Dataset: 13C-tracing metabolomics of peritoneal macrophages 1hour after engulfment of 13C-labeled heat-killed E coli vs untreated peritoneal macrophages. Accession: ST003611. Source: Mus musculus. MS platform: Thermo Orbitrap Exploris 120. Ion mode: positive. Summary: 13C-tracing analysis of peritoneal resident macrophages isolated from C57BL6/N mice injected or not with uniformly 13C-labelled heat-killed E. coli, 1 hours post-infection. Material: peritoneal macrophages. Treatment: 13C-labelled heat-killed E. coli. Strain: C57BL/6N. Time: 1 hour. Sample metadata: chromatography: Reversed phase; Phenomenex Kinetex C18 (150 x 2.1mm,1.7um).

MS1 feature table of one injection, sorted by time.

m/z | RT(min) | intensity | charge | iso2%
498.400 | 2.47 | 9.0e4 | - | -
419.277 | 2.48 | 5.4e5 | 1 | -
214.217 | 2.48 | 1.5e5 | - | -
503.356 | 2.48 | 5.7e4 | - | -
375.251 | 2.48 | 2.0e5 | 1 | -
190.135 | 2.49 | 3.1e5 | - | -
459.329 | 2.49 | 1.1e5 | - | -
370.295 | 2.49 | 9.2e4 | - | -
507.867 | 2.49 | 7.3e5 | 2 | -
415.303 | 2.50 | 4.0e5 | 1 | -
510.345 | 2.50 | 2.7e5 | 2 | -
410.348 | 2.50 | 2.5e5 | 1 | -
311.126 | 2.50 | 2.4e5 | - | -
532.304 | 2.50 | 1.5e5 | 1 | -
99.056 | 2.50 | 1.3e6 | - | -
124.087 | 2.50 | 1.3e6 | - | -
113.071 | 2.50 | 1.1e6 | - | -
371.277 | 2.50 | 6.1e5 | 1 | -
505.390 | 2.50 | 5.9e5 | 2 | -
485.113 | 2.50 | 2.8e5 | 1 | -
366.321 | 2.50 | 2.7e5 | - | -
138.103 | 2.50 | 2.7e5 | - | -
463.131 | 2.50 | 2.0e5 | - | -
101.108 | 2.50 | 1.6e5 | - | -
480.157 | 2.50 | 1.1e5 | - | -
349.295 | 2.50 | 1.0e5 | - | -
142.134 | 2.50 | 6.9e4 | - | -
96.056 | 2.50 | 6.1e4 | - | -
127.106 | 2.50 | 5.9e4 | - | -
394.353 | 2.50 | 5.5e4 | - | -
127.087 | 2.50 | 5.5e4 | - | -
87.092 | 2.51 | 1.2e6 | - | -
128.118 | 2.51 | 1.1e6 | - | -
327.251 | 2.51 | 7.7e5 | 1 | -
112.087 | 2.51 | 5.8e5 | - | -
322.295 | 2.51 | 1.8e5 | - | -
305.269 | 2.51 | 1.7e5 | - | -
445.120 | 2.51 | 1.6e5 | - | -
793.543 | 2.51 | 8.5e4 | - | -
443.240 | 2.51 | 8.0e4 | - | -
180.124 | 2.51 | 7.7e4 | - | -
350.326 | 2.51 | 7.1e4 | - | -
379.284 | 2.52 | 1.0e5 | - | -
283.224 | 2.52 | 2.2e5 | - | -
770.510 | 2.52 | 2.1e5 | 1 | -
748.528 | 2.52 | 1.1e6 | - | -
340.394 | 2.52 | 8.1e5 | 1 | -
228.232 | 2.52 | 1.4e5 | - | -
270.279 | 2.52 | 1.3e5 | - | -
67.042 | 2.52 | 1.2e5 | - | -
485.854 | 2.53 | 5.6e5 | 2 | -
483.377 | 2.53 | 2.9e5 | 2 | -
488.332 | 2.53 | 2.3e5 | 2 | -
406.353 | 2.53 | 1.2e5 | - | -
361.295 | 2.53 | 7.4e4 | - | -
749.531 | 2.54 | 5.0e5 | - | -
383.277 | 2.54 | 3.2e5 | 1 | -
311.219 | 2.54 | 7.8e4 | - | -
558.403 | 2.54 | 6.4e4 | - | -
538.868 | 2.54 | 6.2e4 | - | -
110.071 | 2.55 | 1.1e6 | - | -
97.076 | 2.55 | 8.1e5 | - | -
101.071 | 2.55 | 7.4e5 | - | -
153.113 | 2.55 | 4.4e5 | - | -
122.071 | 2.55 | 3.8e5 | - | -
163.098 | 2.55 | 2.8e5 | - | -
151.098 | 2.55 | 2.7e5 | - | -
383.101 | 2.55 | 2.7e5 | 1 | 16
161.082 | 2.55 | 1.7e5 | - | -
401.112 | 2.55 | 6.4e4 | - | -
196.156 | 2.55 | 5.6e4 | - | -
560.881 | 2.55 | 5.6e4 | - | -
110.522 | 2.56 | 1.8e5 | - | -
514.377 | 2.56 | 6.2e4 | - | -
904.694 | 2.56 | 7.4e4 | - | -
530.324 | 2.56 | 1.3e5 | 1 | -
466.319 | 2.56 | 1.3e5 | 2 | -
512.416 | 2.57 | 3.0e5 | 1 | -
170.096 | 2.57 | 2.2e5 | - | -
463.841 | 2.57 | 1.9e5 | 2 | -
517.371 | 2.57 | 1.7e5 | 1 | -
454.293 | 2.57 | 7.0e4 | - | -
468.390 | 2.58 | 9.0e5 | 1 | 5
473.345 | 2.58 | 7.7e5 | 1 | -
97.076 | 2.58 | 5.8e5 | - | -
113.071 | 2.58 | 5.5e5 | - | -
202.135 | 2.58 | 3.6e5 | - | -
723.558 | 2.58 | 2.9e5 | 1 | -
111.522 | 2.58 | 1.3e5 | - | -
516.855 | 2.58 | 6.2e4 | - | -
99.056 | 2.58 | 7.3e5 | - | -
110.522 | 2.58 | 2.0e5 | - | -
470.350 | 2.58 | 7.3e4 | - | -
816.590 | 2.58 | 6.3e4 | - | -
400.765 | 2.58 | 5.7e4 | - | -
700.573 | 2.59 | 8.0e5 | 1 | 14
343.131 | 2.59 | 2.5e5 | - | -
452.395 | 2.59 | 1.6e5 | 1 | -
195.123 | 2.59 | 1.3e5 | - | -
532.304 | 2.59 | 1.1e5 | 1 | -
407.337 | 2.59 | 1.1e5 | - | -
644.495 | 2.59 | 8.9e4 | - | -
203.143 | 2.59 | 8.0e4 | - | -
406.338 | 2.59 | 6.2e4 | - | -
756.582 | 2.59 | 6.1e4 | - | -
682.562 | 2.59 | 5.9e4 | - | -
722.555 | 2.59 | 6.4e5 | - | -
363.311 | 2.59 | 6.0e5 | 1 | -
860.667 | 2.60 | 8.6e4 | - | -
420.764 | 2.60 | 1.1e5 | - | -
600.468 | 2.60 | 9.9e4 | - | -
605.424 | 2.60 | 5.8e4 | - | -
490.426 | 2.60 | 5.8e4 | - | -
408.368 | 2.61 | 3.1e5 | 1 | -
556.442 | 2.61 | 1.5e5 | - | -
801.553 | 2.61 | 1.2e5 | 1 | -
561.397 | 2.61 | 1.2e5 | - | -
219.174 | 2.61 | 7.7e4 | - | -
797.084 | 2.61 | 5.7e4 | - | -
336.311 | 2.61 | 6.6e5 | 1 | -
101.035 | 2.61 | 5.1e5 | - | -
548.301 | 2.61 | 2.4e5 | 1 | -
553.256 | 2.61 | 2.1e5 | 1 | -
553.390 | 2.61 | 2.0e5 | 1 | -
364.342 | 2.61 | 1.7e5 | - | -
76.039 | 2.61 | 1.6e5 | - | -
576.332 | 2.61 | 1.2e5 | 1 | -
798.542 | 2.61 | 1.2e5 | - | -
407.277 | 2.61 | 1.1e5 | - | -
108.068 | 2.61 | 8.5e4 | - | -
714.543 | 2.61 | 7.3e4 | - | -
865.623 | 2.61 | 6.4e4 | - | -
407.436 | 2.61 | 6.2e4 | - | -
861.670 | 2.61 | 5.8e4 | - | -
88.112 | 2.62 | 1.3e6 | - | -
319.284 | 2.62 | 2.2e5 | - | -
531.274 | 2.62 | 1.7e5 | 1 | -
427.246 | 2.62 | 1.3e5 | - | -
82.053 | 2.62 | 1.1e5 | - | -
513.419 | 2.62 | 6.6e4 | - | -
329.270 | 2.62 | 5.9e4 | - | -
366.307 | 2.62 | 7.0e4 | - | -
434.305 | 2.62 | 5.6e4 | - | -
722.512 | 2.63 | 3.4e5 | 1 | -
558.319 | 2.63 | 1.6e5 | 1 | -
84.045 | 2.63 | 5.7e4 | - | -
125.071 | 2.63 | 8.4e4 | - | -
128.118 | 2.64 | 1.2e6 | - | -
101.071 | 2.64 | 9.6e5 | - | -
97.076 | 2.64 | 9.4e5 | - | -
111.092 | 2.64 | 8.4e5 | - | -
122.071 | 2.64 | 4.2e5 | - | -
123.079 | 2.64 | 3.4e5 | - | -
113.108 | 2.64 | 2.3e5 | - | -
95.061 | 2.64 | 2.0e5 | - | -
109.076 | 2.64 | 1.4e5 | - | -
160.074 | 2.64 | 1.0e5 | - | -
137.082 | 2.64 | 8.4e4 | - | -
96.056 | 2.64 | 7.6e4 | - | -
87.055 | 2.64 | 7.1e4 | - | -
170.093 | 2.64 | 6.9e4 | - | -
314.269 | 2.64 | 6.4e4 | - | -
154.097 | 2.64 | 6.1e4 | - | -
141.983 | 2.64 | 6.1e4 | - | -
121.064 | 2.64 | 6.0e4 | - | -
648.629 | 2.64 | 5.6e4 | - | -
279.093 | 2.64 | 5.5e4 | - | -
75.100 | 2.64 | 6.2e4 | - | -
311.164 | 2.65 | 2.0e5 | - | -
821.595 | 2.65 | 6.7e4 | - | -
141.959 | 2.65 | 2.7e5 | - | -
98.014 | 2.65 | 9.6e4 | - | -
119.014 | 2.65 | 7.7e4 | - | -
319.284 | 2.65 | 3.3e5 | - | -
816.641 | 2.65 | 1.1e5 | 1 | -
97.515 | 2.65 | 7.7e4 | - | -
399.348 | 2.65 | 6.3e4 | - | -
679.475 | 2.66 | 5.5e4 | - | -
74.060 | 2.66 | 2.6e5 | - | -
480.309 | 2.66 | 1.9e5 | - | -
84.064 | 2.66 | 1.4e5 | - | -
142.134 | 2.66 | 7.3e4 | - | -
166.098 | 2.66 | 7.0e4 | - | -
367.239 | 2.67 | 1.3e5 | - | -
345.257 | 2.67 | 9.5e4 | - | -
399.740 | 2.67 | 7.4e4 | - | -
90.008 | 2.67 | 6.2e4 | - | -
112.520 | 2.67 | 5.8e4 | - | -
408.354 | 2.67 | 5.7e4 | - | -
297.240 | 2.67 | 6.1e5 | 1 | -
130.533 | 2.67 | 2.4e5 | - | -
200.972 | 2.67 | 1.8e5 | - | -
275.258 | 2.67 | 9.1e4 | - | -
427.378 | 2.67 | 8.8e4 | - | -
118.528 | 2.67 | 8.6e4 | - | -
502.292 | 2.67 | 5.9e4 | - | -
482.288 | 2.68 | 8.0e5 | 1 | -
775.547 | 2.68 | 3.4e5 | - | -
449.360 | 2.68 | 1.8e5 | 1 | -
111.522 | 2.68 | 1.4e5 | - | -
